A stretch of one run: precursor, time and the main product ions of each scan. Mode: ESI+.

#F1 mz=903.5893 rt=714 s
80.0903 : 7
158.9626 : 12
226.9527 : 100
227.9584 : 12
255.9870 : 6
292.9689 : 6
293.1018 : 6
294.9397 : 13
362.9262 : 11
425.1355 : 6
430.9134 : 9
498.8969 : 16
520.2509 : 7
565.2405 : 6
566.8986 : 11
581.2315 : 7
583.2493 : 10
623.2745 : 6
634.8779 : 16
770.8629 : 9
791.4836 : 11
837.4781 : 17
838.4661 : 6
838.8408 : 7
839.4705 : 8
869.4282 : 7
900.8951 : 7
901.6819 : 13

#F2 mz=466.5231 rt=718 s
114.1388 : 56
190.8677 : 37
226.9538 : 43
230.9924 : 53
242.2830 : 57
261.1404 : 61
267.1048 : 55
281.3116 : 40
287.6898 : 52
300.3227 : 38
329.2497 : 42
352.7907 : 40
352.8991 : 52
425.0139 : 53
448.2472 : 39
458.0594 : 57
464.5211 : 100
464.7500 : 43

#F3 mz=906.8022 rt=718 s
158.9654 : 18
226.9524 : 100
227.9641 : 12
228.9461 : 11
259.1245 : 11
291.0811 : 13
362.9269 : 41
430.9120 : 33
456.8547 : 11
462.3033 : 11
521.2473 : 13
548.2709 : 11
566.8911 : 19
625.1116 : 12
632.4679 : 11
634.8760 : 39
649.3367 : 11
702.8598 : 16
702.9312 : 11
770.8562 : 39
837.4838 : 28
838.4917 : 16
839.4902 : 14
844.5936 : 14
846.6230 : 15
903.5665 : 20
903.6203 : 16
904.6136 : 23

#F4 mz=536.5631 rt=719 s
231.9392 : 48
255.8754 : 44
263.1275 : 47
265.9730 : 42
270.3075 : 48
281.2937 : 49
284.2921 : 42
284.3035 : 100
289.9888 : 42
323.2091 : 41
332.3288 : 50
336.9368 : 77
357.1540 : 43
362.9294 : 50
408.7944 : 44
434.2362 : 42
438.2727 : 54
470.2736 : 45
471.7941 : 46
482.5236 : 45
492.5607 : 57
520.5380 : 42
521.5451 : 52
533.3401 : 50
533.5339 : 43
534.4883 : 58
534.5567 : 91
534.5953 : 75

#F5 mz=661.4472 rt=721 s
133.0790 : 13
135.0794 : 14
136.0526 : 15
179.0734 : 24
207.0648 : 74
225.0757 : 100
226.0809 : 15
226.9449 : 20
243.0886 : 27
252.8675 : 13
306.9171 : 13
311.2963 : 19
327.1350 : 16
360.9512 : 15
377.1979 : 17
420.8694 : 14
437.2138 : 26
439.1966 : 19
440.2126 : 14
489.3237 : 66
496.2747 : 14
547.3792 : 25
549.3369 : 26
551.3246 : 21
601.4370 : 29
602.4551 : 19
658.4971 : 84
659.4953 : 37

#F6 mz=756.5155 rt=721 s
158.9613 : 37
166.2181 : 38
183.0675 : 41
201.1280 : 36
219.1590 : 37
226.9528 : 93
227.0665 : 40
319.0465 : 39
320.1507 : 100
320.3027 : 36
327.8842 : 38
362.9292 : 40
408.9548 : 43
427.8886 : 39
584.3916 : 86
585.3888 : 38
618.4134 : 38
619.1461 : 43
644.4049 : 50
650.7590 : 41
685.4183 : 58
685.4622 : 43
696.5190 : 64
701.5139 : 38
711.3817 : 53
718.9748 : 38
749.0616 : 39
754.6374 : 52

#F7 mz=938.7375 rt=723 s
146.1102 : 9
158.9657 : 24
217.9207 : 9
226.9507 : 100
267.0973 : 11
277.1721 : 18
294.9431 : 16
295.9435 : 12
331.0349 : 9
355.2234 : 10
362.9297 : 18
382.2195 : 10
390.2457 : 10
408.0303 : 11
466.5306 : 9
478.5318 : 10
498.9048 : 36
554.2596 : 12
623.3787 : 9
624.7957 : 11
634.8746 : 12
635.8702 : 9
716.5552 : 9
735.7336 : 10
801.2427 : 9
801.4963 : 9
869.6041 : 9
918.5536 : 10

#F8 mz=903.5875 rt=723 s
77.1031 : 11
134.0637 : 8
156.0856 : 12
158.9662 : 9
226.9522 : 100
298.0289 : 8
339.1117 : 17
362.9263 : 19
395.1803 : 10
420.8999 : 9
430.9167 : 24
494.7675 : 9
498.9068 : 26
521.2408 : 10
550.7743 : 8
566.8949 : 17
568.9182 : 9
634.8831 : 22
662.3159 : 9
702.8683 : 10
738.4569 : 10
770.8734 : 21
837.4589 : 15
838.4764 : 12
838.8409 : 12
845.6174 : 13
872.6352 : 10
901.6996 : 12

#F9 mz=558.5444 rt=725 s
158.9684 : 45
207.9510 : 60
216.9221 : 40
226.9494 : 100
226.9919 : 47
283.9873 : 57
284.9071 : 44
285.0381 : 57
294.2408 : 44
310.3091 : 40
362.9365 : 40
418.6762 : 45
420.9062 : 52
422.8936 : 40
430.8958 : 39
437.4856 : 45
449.2910 : 43
470.4420 : 53
480.4580 : 39
488.8750 : 39
496.7838 : 42
498.9021 : 40
535.5602 : 54
554.6345 : 40
555.3424 : 62
555.3752 : 56
556.2762 : 51
556.3278 : 48

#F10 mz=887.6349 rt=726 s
158.9632 : 65
189.1197 : 23
226.9548 : 100
242.9350 : 35
257.0359 : 26
297.3219 : 29
317.1590 : 28
337.1358 : 28
362.9292 : 35
393.1610 : 25
407.2874 : 27
437.1948 : 28
485.2475 : 26
533.2654 : 30
617.4751 : 30
624.4084 : 28
643.4625 : 31
644.4531 : 32
663.4042 : 59
726.8109 : 27
773.5035 : 26
773.6216 : 24
775.5345 : 82
776.5436 : 30
833.8098 : 24
858.0463 : 24
884.6248 : 28
885.6539 : 96

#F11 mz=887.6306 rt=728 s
110.9858 : 19
158.9607 : 24
226.9515 : 92
242.9174 : 19
301.2085 : 22
346.1516 : 22
351.2469 : 18
362.9325 : 17
401.9381 : 18
420.2046 : 19
430.9032 : 18
430.9313 : 32
447.2724 : 21
485.2467 : 18
551.2598 : 17
560.3013 : 18
592.8481 : 24
644.4388 : 22
645.4144 : 17
664.4056 : 17
752.4872 : 18
775.6532 : 23
776.5240 : 18
783.1487 : 17
784.9543 : 18
805.4844 : 18
885.6101 : 33
885.6538 : 100

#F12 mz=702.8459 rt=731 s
158.9661 : 27
181.8447 : 6
226.9509 : 88
227.9556 : 5
235.1024 : 6
245.1095 : 6
294.9431 : 10
348.2769 : 6
362.9244 : 21
363.9208 : 6
368.8865 : 5
407.1866 : 6
412.3112 : 5
430.9126 : 100
431.9146 : 8
432.9372 : 7
498.8995 : 38
566.8905 : 20
566.9642 : 5
591.3752 : 5
591.4296 : 6
634.8664 : 6
635.8738 : 9
671.2532 : 6
698.9920 : 9
699.4135 : 6
699.7398 : 5
699.9873 : 6

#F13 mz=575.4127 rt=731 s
224.1552 : 42
226.9486 : 99
233.9381 : 36
254.2830 : 47
256.2618 : 78
263.1212 : 50
335.2087 : 50
336.9236 : 41
351.1756 : 68
352.3596 : 36
362.9284 : 38
366.6765 : 45
369.2000 : 50
371.1705 : 46
375.1167 : 34
437.1903 : 36
441.1275 : 34
464.3043 : 63
478.5275 : 41
479.4946 : 35
492.5475 : 40
516.9196 : 65
532.9796 : 33
536.5604 : 37
537.5705 : 42
572.5313 : 45
572.5895 : 35
573.3956 : 100

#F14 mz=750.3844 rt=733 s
158.9615 : 14
206.0183 : 9
220.1772 : 9
226.9545 : 8
235.1299 : 7
242.9207 : 8
271.3099 : 8
324.0149 : 9
328.9128 : 8
362.9208 : 9
430.9178 : 9
471.1591 : 8
492.5434 : 7
494.5464 : 8
616.9356 : 8
639.0145 : 7
681.4293 : 9
685.4368 : 15
686.4387 : 9
709.3784 : 82
710.3818 : 44
711.3796 : 100
712.3887 : 17
713.3397 : 7
746.7444 : 11
746.8406 : 22
747.5001 : 9
747.8393 : 14

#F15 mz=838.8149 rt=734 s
158.9649 : 23
173.0695 : 6
195.1223 : 6
226.9516 : 100
227.0430 : 6
292.9247 : 6
300.1596 : 9
305.1733 : 8
336.9390 : 6
362.9243 : 18
366.9091 : 9
376.2547 : 5
401.9624 : 6
430.9132 : 26
490.9501 : 6
496.1676 : 5
566.8932 : 23
567.8892 : 5
583.2487 : 10
634.8726 : 26
635.8821 : 9
702.8640 : 11
703.8788 : 5
705.3687 : 7
770.8381 : 5
771.8369 : 10
834.6541 : 5
836.5757 : 5

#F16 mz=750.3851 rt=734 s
158.9660 : 4
167.0097 : 6
226.9550 : 6
276.0181 : 4
283.3170 : 4
341.2703 : 4
388.8557 : 4
412.3880 : 4
430.9064 : 6
494.5659 : 4
510.5815 : 4
550.7838 : 4
604.8738 : 4
686.4403 : 4
693.3445 : 4
694.3499 : 4
709.3773 : 100
710.2007 : 4
710.3805 : 54
711.3765 : 47
711.4879 : 6
712.3728 : 22
713.3494 : 4
714.3872 : 4
746.8474 : 7
747.5280 : 6
747.8579 : 9
748.8529 : 4

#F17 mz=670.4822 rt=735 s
115.0100 : 29
122.1021 : 34
158.9632 : 74
226.9582 : 48
227.1903 : 28
283.2572 : 26
311.2998 : 63
321.2021 : 24
322.6948 : 28
362.9177 : 60
387.2366 : 23
428.2382 : 50
430.9134 : 26
431.9343 : 23
445.0706 : 36
446.2469 : 100
447.2455 : 47
470.5164 : 26
558.3804 : 79
559.3731 : 31
575.6422 : 28
601.2970 : 24
640.9338 : 30
667.2487 : 25
667.4029 : 25
667.6487 : 42
668.6078 : 45
668.6417 : 34

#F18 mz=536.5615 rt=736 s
226.9500 : 47
254.2741 : 45
256.2707 : 67
277.7939 : 43
284.2911 : 100
285.3049 : 100
286.3138 : 59
289.0854 : 42
312.3256 : 43
318.7885 : 43
322.3448 : 37
330.8438 : 46
337.8091 : 38
361.6981 : 40
382.8005 : 45
389.1859 : 43
467.8353 : 37
491.5380 : 37
492.5532 : 37
511.2980 : 39
520.5518 : 32
533.3493 : 35
533.3954 : 45
533.7899 : 37
534.3326 : 51
534.5500 : 60
534.6541 : 28

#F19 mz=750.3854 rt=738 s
693.3540 : 4
709.3820 : 100
710.3829 : 45
711.3806 : 53
712.3832 : 24

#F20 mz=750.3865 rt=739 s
693.3510 : 4
695.3420 : 4
709.3811 : 100
710.3854 : 46
711.3808 : 58
712.3820 : 22
713.3849 : 5

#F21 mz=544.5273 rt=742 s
184.8904 : 41
226.9533 : 100
242.9216 : 41
251.0439 : 53
256.9595 : 41
269.2228 : 45
269.9580 : 43
270.9807 : 60
271.0383 : 41
271.9828 : 45
358.9474 : 42
361.2891 : 42
362.9252 : 44
372.0705 : 44
405.9231 : 47
412.1123 : 47
430.9076 : 82
442.2994 : 45
484.8227 : 52
485.2434 : 43
502.5014 : 56
517.3413 : 42
524.6689 : 41
541.2971 : 40
541.4789 : 55
541.5219 : 51
542.4987 : 47
542.7197 : 44

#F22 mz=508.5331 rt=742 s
216.9293 : 64
220.9669 : 63
226.9554 : 69
232.7621 : 69
242.2889 : 49
243.9958 : 55
256.2673 : 62
257.2693 : 51
258.2689 : 47
284.2848 : 47
285.3020 : 96
306.8940 : 64
316.7519 : 50
360.1516 : 59
366.9061 : 45
370.9430 : 51
371.1483 : 50
378.3277 : 53
382.2166 : 62
413.2624 : 60
438.1906 : 60
439.1556 : 50
441.3000 : 54
492.4694 : 56
504.5786 : 51
505.5437 : 41
506.4715 : 50
506.5792 : 100

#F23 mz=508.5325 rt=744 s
97.0999 : 52
116.1078 : 45
155.1750 : 48
226.9526 : 100
240.2702 : 35
252.2758 : 62
256.2603 : 43
257.2702 : 51
280.9947 : 60
284.2972 : 74
285.2948 : 44
327.3421 : 48
338.3402 : 39
371.1665 : 48
374.1859 : 51
428.7026 : 40
439.1404 : 42
447.5439 : 39
465.5143 : 44
466.5316 : 37
471.1609 : 63
471.8005 : 51
504.2441 : 47
505.2101 : 27
505.2905 : 40
505.5053 : 61
506.5488 : 51

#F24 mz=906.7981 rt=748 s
158.9681 : 17
226.9520 : 100
228.9642 : 13
283.2779 : 12
294.9359 : 14
362.9216 : 19
401.2859 : 9
430.9153 : 56
452.4744 : 17
498.9002 : 11
566.9034 : 18
575.2631 : 15
584.2545 : 10
634.8763 : 26
634.9330 : 12
702.8638 : 20
770.8440 : 21
837.5004 : 10
838.4926 : 11
839.4871 : 32
840.4927 : 23
841.8140 : 11
850.9103 : 10
903.5714 : 10
903.6271 : 13
903.7756 : 14
904.5731 : 19
904.6315 : 14

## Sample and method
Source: Cyanobacteria
Acquired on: maXis
Preparation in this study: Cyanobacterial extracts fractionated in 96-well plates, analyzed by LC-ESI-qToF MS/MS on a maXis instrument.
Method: LC-ESI-qToF MS/MS, maXis
Data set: Cyanobacteria
